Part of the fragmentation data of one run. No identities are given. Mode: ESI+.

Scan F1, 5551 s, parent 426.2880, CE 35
60-100% | 408.3055
5-25% | 409.3130, 385.0688, 380.2690, 378.2478, 354.4103, 348.2432, 339.2892, 337.0687, 319.1477, 301.3069, 171.1936
0-5% | 395.4228, 391.2965, 356.2303, 341.9882, 321.3493, 317.0609, 293.3450, 289.0597, 172.9528, 132.9941

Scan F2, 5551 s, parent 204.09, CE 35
60-100% | 167.9514, 113.9049
25-60% | 186.0098, 138.0164
5-25% | 162.0463, 156.0720, 150.0102, 143.9966, 125.9992, 95.9386
0-5% | 144.9292, 126.9095

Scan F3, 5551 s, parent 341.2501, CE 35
60-100% | 325.3462
5-25% | 326.1695, 301.3571, 249.2303, 122.9423
0-5% | 311.7870, 307.1385, 281.0482, 205.0317, 189.0243, 110.9087, 106.8669

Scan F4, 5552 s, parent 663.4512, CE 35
60-100% | 607.3641
25-60% | 551.4191
0-5% | 645.5391, 538.3250, 501.5876, 495.1050, 430.9013

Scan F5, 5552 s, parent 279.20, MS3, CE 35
60-100% | 261.3306, 221.1942, 168.9044
25-60% | 243.2290, 237.1838, 133.1052, 94.9849
5-25% | 219.4146, 203.1483, 187.0022, 182.9036, 177.1233, 167.1834, 150.9890, 149.0772, 144.9576, 140.9890, 122.9849, 121.0645, 110.6681, 109.0465, 97.0951

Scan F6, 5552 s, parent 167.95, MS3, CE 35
60-100% | 149.9752, 126.0379, 109.8805
25-60% | 138.0667
5-25% | 140.3638, 127.1753, 124.5009, 121.9711

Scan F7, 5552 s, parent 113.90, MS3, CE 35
60-100% | 95.8805

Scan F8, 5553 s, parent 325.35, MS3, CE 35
60-100% | 307.2273
5-25% | 279.2869, 271.3176, 255.5233, 249.3736, 247.1162, 185.1097, 182.9125, 171.0440, 129.1987
0-5% | 287.5811, 283.2599, 269.5086, 207.2514, 198.8699, 194.9610, 178.9992, 149.1379, 136.9261, 130.9678, 124.9885, 123.1186

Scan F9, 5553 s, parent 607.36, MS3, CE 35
60-100% | 551.3792
25-60% | 495.3226

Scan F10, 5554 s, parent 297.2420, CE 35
60-100% | 279.1572
5-25% | 239.1071, 197.0574
0-5% | 261.2173, 255.2517, 237.2508, 225.1941, 221.1730, 211.1868, 203.0949, 138.9573

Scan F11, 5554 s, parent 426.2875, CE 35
60-100% | 408.1768
5-25% | 395.2974, 390.1744, 381.1660, 380.3315, 377.2514, 373.0078, 366.0285, 365.0899, 342.2416, 341.1729, 339.1396, 319.3577, 293.1752, 281.9284, 263.2215, 208.1778
0-5% | 391.0610, 384.1190, 331.3585, 281.3151, 196.1255

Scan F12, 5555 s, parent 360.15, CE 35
60-100% | 342.2207, 341.3312, 324.8975
25-60% | 251.3041
5-25% | 343.2446, 323.6882, 288.9412, 252.2368, 247.2375, 180.0637
0-5% | 329.1044, 318.1341, 315.1662, 310.8998, 307.1440, 266.2945, 258.9378, 252.8944, 248.2164, 233.2234, 198.0766, 151.0668

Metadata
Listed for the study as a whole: food metagenome, blank sample
MS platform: LTQ-FT (Thermo Fisher Scientific)
Run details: organism: food metagenome; food: Honey
Dataset: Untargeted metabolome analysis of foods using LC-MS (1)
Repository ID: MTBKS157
